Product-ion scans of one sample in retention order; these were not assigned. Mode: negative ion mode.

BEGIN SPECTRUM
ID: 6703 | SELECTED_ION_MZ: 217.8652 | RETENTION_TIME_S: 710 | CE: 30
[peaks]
- 128.877 / 100
- 127.869 / 62
END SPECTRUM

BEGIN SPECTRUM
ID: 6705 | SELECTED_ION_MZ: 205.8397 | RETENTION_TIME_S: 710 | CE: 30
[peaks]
- 160.842 / 100
END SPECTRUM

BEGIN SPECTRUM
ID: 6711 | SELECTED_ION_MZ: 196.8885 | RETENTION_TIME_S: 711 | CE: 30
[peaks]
- 152.894 / 100
END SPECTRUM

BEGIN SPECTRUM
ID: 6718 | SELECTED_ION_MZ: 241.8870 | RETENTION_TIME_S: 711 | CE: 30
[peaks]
- 151.896 / 100
END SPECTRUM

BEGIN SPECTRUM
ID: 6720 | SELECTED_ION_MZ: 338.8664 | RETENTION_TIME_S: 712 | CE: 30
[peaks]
- 142.732 / 100
END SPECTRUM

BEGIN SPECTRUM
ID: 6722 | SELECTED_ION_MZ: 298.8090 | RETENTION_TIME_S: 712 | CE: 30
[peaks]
- 126.904 / 100
END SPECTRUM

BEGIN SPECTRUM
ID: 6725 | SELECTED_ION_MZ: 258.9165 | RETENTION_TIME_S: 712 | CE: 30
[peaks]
- 102.949 / 100
END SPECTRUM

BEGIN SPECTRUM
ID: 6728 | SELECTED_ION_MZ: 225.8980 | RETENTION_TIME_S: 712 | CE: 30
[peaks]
- 152.500 / 100
END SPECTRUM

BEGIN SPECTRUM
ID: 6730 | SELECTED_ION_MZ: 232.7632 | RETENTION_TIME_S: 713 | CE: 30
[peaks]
- 134.866 / 100
END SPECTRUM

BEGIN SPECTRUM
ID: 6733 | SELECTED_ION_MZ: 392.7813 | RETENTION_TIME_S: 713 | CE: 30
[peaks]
- 302.785 / 100
END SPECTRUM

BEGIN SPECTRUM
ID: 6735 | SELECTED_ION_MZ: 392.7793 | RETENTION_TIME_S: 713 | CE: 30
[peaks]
- 304.799 / 100
- 302.784 / 56
END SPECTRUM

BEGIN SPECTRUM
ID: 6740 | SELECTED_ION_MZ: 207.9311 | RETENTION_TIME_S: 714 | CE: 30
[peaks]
- 101.941 / 100
END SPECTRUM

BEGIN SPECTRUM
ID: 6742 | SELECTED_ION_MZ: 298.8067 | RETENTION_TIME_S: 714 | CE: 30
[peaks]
- 126.904 / 100
END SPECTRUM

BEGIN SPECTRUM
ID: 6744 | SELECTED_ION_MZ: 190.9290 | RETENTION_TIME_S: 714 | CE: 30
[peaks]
- 102.948 / 100
END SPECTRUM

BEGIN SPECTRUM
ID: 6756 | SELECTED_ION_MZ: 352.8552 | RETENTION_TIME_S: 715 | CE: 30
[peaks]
- 157.894 / 100
END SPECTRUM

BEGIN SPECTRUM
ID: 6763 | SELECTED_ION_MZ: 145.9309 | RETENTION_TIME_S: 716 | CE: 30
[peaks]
- 145.947 / 100
END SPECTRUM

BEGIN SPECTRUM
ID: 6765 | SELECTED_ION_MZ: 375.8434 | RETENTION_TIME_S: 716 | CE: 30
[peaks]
- 173.870 / 100
END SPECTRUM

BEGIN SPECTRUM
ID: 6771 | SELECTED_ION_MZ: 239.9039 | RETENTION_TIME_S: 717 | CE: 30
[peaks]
- 231.702 / 100
END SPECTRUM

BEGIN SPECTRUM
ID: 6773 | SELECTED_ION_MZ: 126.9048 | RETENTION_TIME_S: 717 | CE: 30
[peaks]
- 126.904 / 100
END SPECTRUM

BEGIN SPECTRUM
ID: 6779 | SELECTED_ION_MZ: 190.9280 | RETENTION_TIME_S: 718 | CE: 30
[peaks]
- 102.948 / 100
- 100.931 / 42
END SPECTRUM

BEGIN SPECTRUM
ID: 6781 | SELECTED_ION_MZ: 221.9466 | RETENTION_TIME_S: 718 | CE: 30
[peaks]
- 101.941 / 100
END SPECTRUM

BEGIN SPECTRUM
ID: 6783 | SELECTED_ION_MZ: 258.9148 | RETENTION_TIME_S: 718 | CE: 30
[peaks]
- 102.948 / 100
END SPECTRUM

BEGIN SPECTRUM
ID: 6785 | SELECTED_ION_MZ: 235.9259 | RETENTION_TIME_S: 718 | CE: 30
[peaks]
- 102.947 / 91
- 101.941 / 100
END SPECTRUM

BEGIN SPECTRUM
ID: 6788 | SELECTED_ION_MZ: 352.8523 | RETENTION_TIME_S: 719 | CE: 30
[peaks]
- 130.887 / 100
END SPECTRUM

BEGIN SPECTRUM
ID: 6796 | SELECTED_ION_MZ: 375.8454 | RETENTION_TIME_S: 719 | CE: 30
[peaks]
- 173.873 / 100
END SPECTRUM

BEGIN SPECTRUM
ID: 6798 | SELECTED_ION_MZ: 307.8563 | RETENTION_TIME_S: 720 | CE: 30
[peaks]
- 213.852 / 39
- 173.871 / 74
- 129.882 / 100
- 101.940 / 35
END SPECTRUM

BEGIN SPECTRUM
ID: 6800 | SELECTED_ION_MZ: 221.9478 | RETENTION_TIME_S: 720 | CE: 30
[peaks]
- 101.940 / 100
END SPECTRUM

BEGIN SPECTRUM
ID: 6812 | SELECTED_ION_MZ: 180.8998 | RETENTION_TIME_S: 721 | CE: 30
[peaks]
- 110.456 / 100
END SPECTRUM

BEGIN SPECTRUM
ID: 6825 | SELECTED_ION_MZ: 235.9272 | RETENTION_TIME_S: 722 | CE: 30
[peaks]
- 101.940 / 100
END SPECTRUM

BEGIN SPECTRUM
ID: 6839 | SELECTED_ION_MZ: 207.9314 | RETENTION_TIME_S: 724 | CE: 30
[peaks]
- 101.941 / 100
END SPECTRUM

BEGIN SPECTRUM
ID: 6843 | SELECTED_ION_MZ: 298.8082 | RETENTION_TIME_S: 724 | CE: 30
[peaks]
- 126.905 / 100
END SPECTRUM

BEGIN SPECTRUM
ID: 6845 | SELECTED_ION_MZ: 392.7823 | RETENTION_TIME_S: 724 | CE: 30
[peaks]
- 304.803 / 100
END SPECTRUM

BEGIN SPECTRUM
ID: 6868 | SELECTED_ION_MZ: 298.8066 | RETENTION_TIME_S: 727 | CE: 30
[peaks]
- 126.905 / 100
END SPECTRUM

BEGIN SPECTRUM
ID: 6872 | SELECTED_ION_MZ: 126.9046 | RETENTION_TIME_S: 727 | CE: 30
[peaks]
- 126.905 / 100
END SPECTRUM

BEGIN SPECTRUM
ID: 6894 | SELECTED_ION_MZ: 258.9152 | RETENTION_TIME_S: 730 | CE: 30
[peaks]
- 223.219 / 35
- 102.948 / 100
END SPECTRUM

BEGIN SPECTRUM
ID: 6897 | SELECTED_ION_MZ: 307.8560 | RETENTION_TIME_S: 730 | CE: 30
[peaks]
- 129.881 / 100
END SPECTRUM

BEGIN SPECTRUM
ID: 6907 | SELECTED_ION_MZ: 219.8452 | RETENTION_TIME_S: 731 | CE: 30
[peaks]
- 216.767 / 100
END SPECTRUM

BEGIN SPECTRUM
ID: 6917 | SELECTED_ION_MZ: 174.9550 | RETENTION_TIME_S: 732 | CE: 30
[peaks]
- 116.930 / 100
END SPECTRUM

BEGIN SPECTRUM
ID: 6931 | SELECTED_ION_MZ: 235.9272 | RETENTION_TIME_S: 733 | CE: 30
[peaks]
- 101.941 / 100
END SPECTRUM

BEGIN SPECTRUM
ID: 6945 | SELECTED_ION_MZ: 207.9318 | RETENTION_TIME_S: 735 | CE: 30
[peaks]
- 101.942 / 100
END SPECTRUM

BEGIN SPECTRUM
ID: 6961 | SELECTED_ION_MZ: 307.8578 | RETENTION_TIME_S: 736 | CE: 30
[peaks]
- 298.706 / 56
- 173.869 / 100
- 129.880 / 98
END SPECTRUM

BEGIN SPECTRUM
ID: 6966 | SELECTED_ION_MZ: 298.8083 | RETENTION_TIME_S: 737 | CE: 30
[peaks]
- 170.666 / 9
- 147.664 / 13
- 126.904 / 100
END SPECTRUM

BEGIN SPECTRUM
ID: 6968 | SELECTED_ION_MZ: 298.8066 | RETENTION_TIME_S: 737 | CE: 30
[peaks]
- 126.905 / 100
END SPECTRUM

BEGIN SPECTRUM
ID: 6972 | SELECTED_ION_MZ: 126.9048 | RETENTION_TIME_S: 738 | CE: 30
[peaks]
- 126.906 / 100
END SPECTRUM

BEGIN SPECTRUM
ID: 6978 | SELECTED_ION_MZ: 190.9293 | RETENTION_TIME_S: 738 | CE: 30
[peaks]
- 102.948 / 100
END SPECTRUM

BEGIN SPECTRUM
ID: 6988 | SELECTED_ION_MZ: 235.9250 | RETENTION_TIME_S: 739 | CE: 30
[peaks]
- 101.941 / 100
END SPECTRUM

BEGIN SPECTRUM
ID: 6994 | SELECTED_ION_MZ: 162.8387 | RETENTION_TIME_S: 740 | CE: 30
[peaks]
- 145.890 / 100
END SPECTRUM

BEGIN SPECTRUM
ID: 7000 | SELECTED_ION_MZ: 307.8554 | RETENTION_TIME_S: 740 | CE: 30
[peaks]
- 173.869 / 100
END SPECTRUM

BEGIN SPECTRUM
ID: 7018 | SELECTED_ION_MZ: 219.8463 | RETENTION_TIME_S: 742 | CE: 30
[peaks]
- 213.869 / 100
END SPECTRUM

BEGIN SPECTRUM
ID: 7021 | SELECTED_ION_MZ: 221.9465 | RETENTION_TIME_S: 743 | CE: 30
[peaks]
- 101.941 / 100
END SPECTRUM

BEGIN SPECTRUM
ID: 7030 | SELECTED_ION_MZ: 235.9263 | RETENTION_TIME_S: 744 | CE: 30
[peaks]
- 101.940 / 100
END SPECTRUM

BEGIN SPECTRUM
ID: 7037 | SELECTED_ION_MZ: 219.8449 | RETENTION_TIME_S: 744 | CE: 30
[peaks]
- 166.867 / 100
- 144.277 / 55
END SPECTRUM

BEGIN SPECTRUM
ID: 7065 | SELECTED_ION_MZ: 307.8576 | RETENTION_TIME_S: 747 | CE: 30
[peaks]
- 122.930 / 100
END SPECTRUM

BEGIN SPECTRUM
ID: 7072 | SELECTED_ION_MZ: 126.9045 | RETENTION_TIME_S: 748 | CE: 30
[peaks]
- 126.905 / 100
END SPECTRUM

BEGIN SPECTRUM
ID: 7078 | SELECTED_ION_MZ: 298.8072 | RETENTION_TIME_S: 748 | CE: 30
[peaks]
- 126.905 / 100
END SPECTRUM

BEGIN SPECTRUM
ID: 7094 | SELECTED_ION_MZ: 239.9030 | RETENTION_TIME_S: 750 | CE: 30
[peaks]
- 193.236 / 100
END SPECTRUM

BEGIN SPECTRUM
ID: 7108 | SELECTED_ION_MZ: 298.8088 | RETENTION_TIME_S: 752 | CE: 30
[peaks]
- 126.904 / 100
END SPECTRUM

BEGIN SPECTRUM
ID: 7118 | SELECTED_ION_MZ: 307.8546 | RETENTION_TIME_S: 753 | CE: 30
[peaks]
- 145.930 / 100
END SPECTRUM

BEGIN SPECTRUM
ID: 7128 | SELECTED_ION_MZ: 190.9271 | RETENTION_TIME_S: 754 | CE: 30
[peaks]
- 100.934 / 100
END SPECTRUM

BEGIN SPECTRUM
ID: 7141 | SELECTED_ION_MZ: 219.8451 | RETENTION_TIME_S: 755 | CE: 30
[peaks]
- 166.866 / 100
END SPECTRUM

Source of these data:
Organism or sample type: Ipomoea batatas
Acquired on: Shimadzu LCMS-9030
Study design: Leaf metabolite profiles of four sweet potato cultivars grown in a randomized block trial in South Africa were compared by untargeted LC-MS. The aim was to find biochemical differences between cultivars.
Method: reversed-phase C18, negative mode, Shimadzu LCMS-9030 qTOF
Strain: Atacama
Extract: 80% methanol
Material: leaves
Run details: number: 2
Dataset: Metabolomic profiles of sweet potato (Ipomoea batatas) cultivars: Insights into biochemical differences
